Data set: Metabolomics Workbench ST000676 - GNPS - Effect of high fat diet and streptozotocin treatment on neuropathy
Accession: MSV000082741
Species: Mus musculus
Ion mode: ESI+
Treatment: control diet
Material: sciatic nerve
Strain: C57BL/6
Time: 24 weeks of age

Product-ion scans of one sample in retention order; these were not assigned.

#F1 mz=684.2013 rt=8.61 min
(147.0609,1%)  (147.0763,1%)  (207.0311,4%)  (221.0827,5%)  (267.0019,1%)  (281.0487,4%)  (295.1039,1%)  (324.9908,1%)  (341.0184,13%)  (355.0707,11%)  (400.9947,2%)  (415.0420,1%)  (429.0877,23%)  (475.0131,1%)  (489.0697,1%)  (665.6573,1%)  (684.2021,100%)

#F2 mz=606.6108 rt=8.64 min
(266.2834,17%)  (284.2933,3%)  (284.3086,1%)  (340.3556,7%)  (588.6091,23%)  (588.6942,1%)  (589.5855,1%)  (604.6920,1%)  (606.6183,100%)

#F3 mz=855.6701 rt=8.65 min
(184.0725,15%)  (661.6154,2%)  (683.5969,5%)  (713.6454,3%)  (714.6436,36%)  (796.6085,3%)  (807.5800,7%)  (839.7100,3%)  (844.6777,80%)  (845.6870,2%)  (855.6704,100%)

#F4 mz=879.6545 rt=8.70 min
(683.5895,6%)  (709.6022,5%)  (738.6414,18%)  (807.5780,9%)  (820.6030,5%)  (821.6688,5%)  (833.6031,8%)  (866.6582,100%)  (876.8895,5%)

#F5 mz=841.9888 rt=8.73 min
(184.0728,91%)  (264.2678,6%)  (265.2714,4%)  (292.2985,5%)  (293.3029,4%)  (643.6591,10%)  (658.6225,3%)  (660.6615,6%)  (661.6681,37%)  (679.6759,13%)  (701.6432,4%)  (782.6210,12%)  (815.7086,3%)  (816.7051,5%)  (823.7181,100%)  (837.6810,7%)  (838.6761,10%)  (839.6893,5%)

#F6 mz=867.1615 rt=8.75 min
(146.9818,10%)  (661.6129,24%)  (662.6161,4%)  (683.5931,78%)  (684.5978,15%)  (807.5877,100%)  (808.5895,24%)  (848.7326,4%)  (867.1648,24%)

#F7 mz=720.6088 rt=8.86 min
(184.0724,4%)  (282.2792,5%)  (283.2799,3%)  (284.2839,2%)  (285.2392,1%)  (310.3096,5%)  (313.2692,3%)  (313.2903,1%)  (339.2873,3%)  (340.2911,6%)  (341.2944,4%)  (397.3243,2%)  (407.3142,1%)  (421.3325,9%)  (423.3474,7%)  (425.3603,1%)  (449.3547,2%)  (475.3922,1%)  (521.4653,1%)  (547.4782,3%)  (547.4963,1%)  (549.4878,4%)  (579.5313,7%)  (601.5157,10%)  (605.5499,27%)  (615.5084,1%)  (615.5302,1%)  (656.6390,1%)  (685.3980,1%)  (702.5062,1%)  (702.5524,3%)  (703.5485,2%)  (703.5941,2%)  (703.6247,1%)  (718.3229,1%)  (720.5995,100%)

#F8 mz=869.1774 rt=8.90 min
(146.9814,10%)  (184.0731,71%)  (185.0696,4%)  (590.4645,8%)  (630.6270,4%)  (661.6090,11%)  (662.6183,4%)  (663.6077,11%)  (683.5824,12%)  (683.5991,5%)  (684.5822,8%)  (684.6175,8%)  (685.5972,39%)  (688.6895,8%)  (706.7299,6%)  (709.5881,5%)  (709.6118,5%)  (807.5814,10%)  (808.5971,19%)  (809.5867,47%)  (810.5993,6%)  (825.5955,4%)  (833.5693,6%)  (834.5917,10%)  (844.6796,85%)  (845.6411,4%)  (845.6808,68%)  (866.6597,100%)  (867.6633,97%)  (869.1772,82%)

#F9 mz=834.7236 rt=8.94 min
(184.0726,18%)  (185.0762,4%)  (521.4614,5%)  (535.4352,11%)  (537.4518,5%)  (547.4700,21%)  (549.4877,5%)  (561.4503,8%)  (563.4615,72%)  (575.5031,10%)  (589.4817,12%)  (591.4995,4%)  (690.6423,4%)  (691.6482,32%)  (692.6520,25%)  (693.6544,100%)  (817.6917,10%)  (832.0182,3%)

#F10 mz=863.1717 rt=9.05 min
(184.0738,36%)  (185.0758,8%)  (186.0779,9%)  (545.4614,10%)  (547.4709,7%)  (549.4864,45%)  (550.4947,5%)  (563.4639,24%)  (565.4770,6%)  (571.4646,9%)  (573.4861,18%)  (573.5116,7%)  (575.5030,47%)  (575.5316,5%)  (577.5210,6%)  (589.4836,44%)  (591.4869,24%)  (591.5155,11%)  (603.5503,5%)  (617.5130,10%)  (677.6144,5%)  (689.6428,5%)  (689.6658,5%)  (827.7143,56%)  (828.7098,7%)  (828.7391,8%)  (844.6812,39%)  (845.6793,43%)  (845.7256,10%)  (852.6312,10%)  (853.6489,12%)  (858.6977,35%)  (858.7424,6%)  (859.6904,27%)  (859.7281,10%)  (863.1798,100%)

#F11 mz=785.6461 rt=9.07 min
(184.0711,12%)  (219.1805,1%)  (247.2362,1%)  (264.2708,3%)  (265.2762,4%)  (396.3265,1%)  (396.3441,1%)  (490.3943,1%)  (519.4612,2%)  (541.4247,1%)  (587.5674,1%)  (587.6000,1%)  (602.5162,1%)  (604.6298,1%)  (605.5951,6%)  (644.6050,4%)  (687.6136,2%)  (687.6580,1%)  (703.5527,2%)  (726.4832,1%)  (767.6425,15%)  (767.6688,12%)  (767.7007,2%)  (785.6476,100%)

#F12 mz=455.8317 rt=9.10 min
(125.0037,2%)  (162.9493,2%)  (163.0145,2%)  (319.2062,2%)  (321.2107,100%)  (321.2437,3%)  (339.2280,2%)  (407.3159,15%)  (407.3252,3%)  (455.8317,55%)

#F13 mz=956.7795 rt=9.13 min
(184.0728,5%)  (873.7074,16%)  (898.7203,100%)  (956.7775,40%)

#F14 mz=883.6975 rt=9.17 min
(184.0726,9%)  (711.6272,6%)  (835.6158,11%)  (872.7106,100%)  (873.7108,5%)  (883.7003,30%)

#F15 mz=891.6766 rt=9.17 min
(504.3451,6%)  (573.4850,5%)  (574.4900,9%)  (575.5040,5%)  (576.5049,8%)  (577.5090,1%)  (578.5217,1%)  (590.4534,5%)  (591.4863,1%)  (592.5002,1%)  (599.5127,1%)  (600.5076,2%)  (601.5178,5%)  (602.5214,10%)  (689.6418,2%)  (707.4992,2%)  (824.5546,1%)  (838.7303,2%)  (851.5941,1%)  (855.7535,1%)  (856.7474,36%)  (872.7098,2%)  (874.7599,6%)  (891.6844,100%)

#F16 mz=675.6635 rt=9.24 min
(360.3519,26%)  (640.6266,100%)  (658.6398,4%)  (675.6640,10%)

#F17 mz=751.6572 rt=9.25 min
(59.0626,11%)  (88.1111,1%)  (164.0117,1%)  (361.2771,1%)  (387.2958,1%)  (390.2612,1%)  (577.5089,1%)  (610.5206,1%)  (708.4926,2%)  (708.5221,1%)  (734.7256,1%)  (751.6547,100%)

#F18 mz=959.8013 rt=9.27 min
(184.0730,5%)  (301.1401,3%)  (680.6218,5%)  (681.6200,13%)  (872.7084,100%)  (959.8012,23%)

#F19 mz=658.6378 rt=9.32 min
(360.3507,15%)  (640.6273,100%)  (658.6444,60%)

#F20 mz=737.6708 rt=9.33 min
(409.3305,9%)  (410.3322,11%)  (435.3484,14%)  (436.3504,21%)  (437.3638,57%)  (438.3656,83%)  (439.3760,21%)  (440.3815,32%)  (463.3797,23%)  (464.3821,46%)  (465.3912,16%)  (466.3957,26%)  (491.4165,6%)  (492.4105,12%)  (493.4261,3%)  (494.4234,6%)  (521.4631,6%)  (522.4565,19%)  (549.4888,20%)  (550.4901,57%)  (575.4988,5%)  (576.5153,23%)  (603.5294,16%)  (604.5397,100%)  (632.5662,17%)  (636.6562,6%)  (702.5643,4%)  (702.5950,4%)  (720.5818,5%)  (720.6120,8%)

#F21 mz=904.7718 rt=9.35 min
(59.0639,1%)  (184.0730,2%)  (573.4804,1%)  (575.5016,10%)  (577.5175,1%)  (587.5038,8%)  (589.4999,1%)  (589.5227,1%)  (601.5153,3%)  (603.5372,6%)  (605.4766,8%)  (607.4954,4%)  (613.5177,2%)  (615.5344,2%)  (631.4896,6%)  (633.5104,4%)  (845.6884,2%)  (846.6868,29%)  (851.7526,1%)  (869.7527,29%)  (887.7519,3%)  (894.6853,1%)  (904.7712,100%)

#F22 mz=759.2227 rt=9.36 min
(147.0670,2%)  (184.0767,4%)  (207.0337,1%)  (221.0762,1%)  (221.0935,1%)  (222.0872,1%)  (281.0510,6%)  (282.0507,5%)  (341.0166,4%)  (342.0167,3%)  (355.0625,1%)  (355.0872,1%)  (356.0671,3%)  (415.0280,1%)  (429.0911,4%)  (430.0758,1%)  (430.1032,2%)  (503.1226,8%)  (504.1050,8%)  (504.1365,1%)  (605.5621,2%)  (759.2205,100%)

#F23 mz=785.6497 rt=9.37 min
(184.0708,17%)  (264.2713,6%)  (265.2731,2%)  (282.2794,1%)  (367.3700,1%)  (395.3512,2%)  (395.3705,2%)  (587.6008,8%)  (589.5897,2%)  (601.5053,1%)  (604.5935,3%)  (605.5939,8%)  (605.6152,5%)  (726.4988,2%)  (726.5425,3%)  (767.6422,14%)  (767.6809,6%)  (768.3220,1%)  (785.6456,100%)

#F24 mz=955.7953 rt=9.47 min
(59.0629,1%)  (184.0692,1%)  (505.3505,1%)  (836.6230,2%)  (838.6236,1%)  (868.6865,1%)  (872.7053,15%)  (872.7397,3%)  (894.7038,1%)  (895.6949,14%)  (897.7050,4%)  (897.7454,1%)  (955.8040,100%)

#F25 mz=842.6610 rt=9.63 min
(184.0723,15%)  (261.2198,5%)  (311.2565,5%)  (519.4373,8%)  (520.4447,18%)  (521.4476,17%)  (543.4431,6%)  (544.4432,6%)  (545.4516,42%)  (547.4712,40%)  (569.4517,4%)  (570.4600,12%)  (571.4700,100%)  (573.4868,46%)  (574.4894,32%)  (575.4939,37%)  (597.4853,4%)  (598.4901,4%)  (599.4990,20%)  (601.5108,6%)  (807.6785,10%)  (825.6917,74%)

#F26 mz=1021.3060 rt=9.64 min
(264.2681,12%)  (558.5598,6%)  (576.5734,12%)  (1002.8703,100%)  (1003.8715,45%)  (1021.3057,61%)

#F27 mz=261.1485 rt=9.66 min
(98.9750,100%)  (99.9760,42%)  (139.9985,10%)  (158.9994,61%)  (160.0351,17%)  (177.0751,7%)  (178.0418,7%)  (201.0648,31%)  (202.1100,46%)

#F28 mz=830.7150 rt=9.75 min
(184.0718,4%)  (221.1889,1%)  (311.2554,1%)  (339.2886,5%)  (394.4032,7%)  (519.4380,1%)  (521.4523,1%)  (531.4435,3%)  (533.4548,8%)  (535.4694,1%)  (545.4515,3%)  (547.4700,2%)  (557.4534,1%)  (559.4684,11%)  (561.4901,1%)  (563.4949,1%)  (571.4645,1%)  (573.4854,6%)  (575.4991,11%)  (576.5128,1%)  (587.5060,2%)  (599.4937,1%)  (601.5209,1%)  (650.6479,1%)  (668.6522,1%)  (689.6374,17%)  (812.6720,1%)  (812.7066,1%)  (813.6903,4%)  (830.7107,100%)

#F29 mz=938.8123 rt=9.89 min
(88.0807,1%)  (88.1126,13%)  (184.0739,1%)  (549.4941,1%)  (577.5364,1%)  (601.5414,1%)  (639.4854,1%)  (879.5894,1%)  (879.6326,2%)  (935.8069,1%)  (938.8079,100%)

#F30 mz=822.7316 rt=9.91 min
(520.4411,1%)  (521.4458,3%)  (522.4499,6%)  (523.4573,7%)  (524.4675,6%)  (525.4672,3%)  (546.4504,1%)  (547.4666,3%)  (548.4732,11%)  (549.4768,24%)  (550.4804,28%)  (551.4834,19%)  (574.4884,1%)  (575.4922,5%)  (576.4974,8%)  (577.5031,8%)  (578.5086,4%)  (579.5128,3%)  (604.5291,1%)  (605.5307,1%)  (805.7097,5%)  (822.7339,100%)
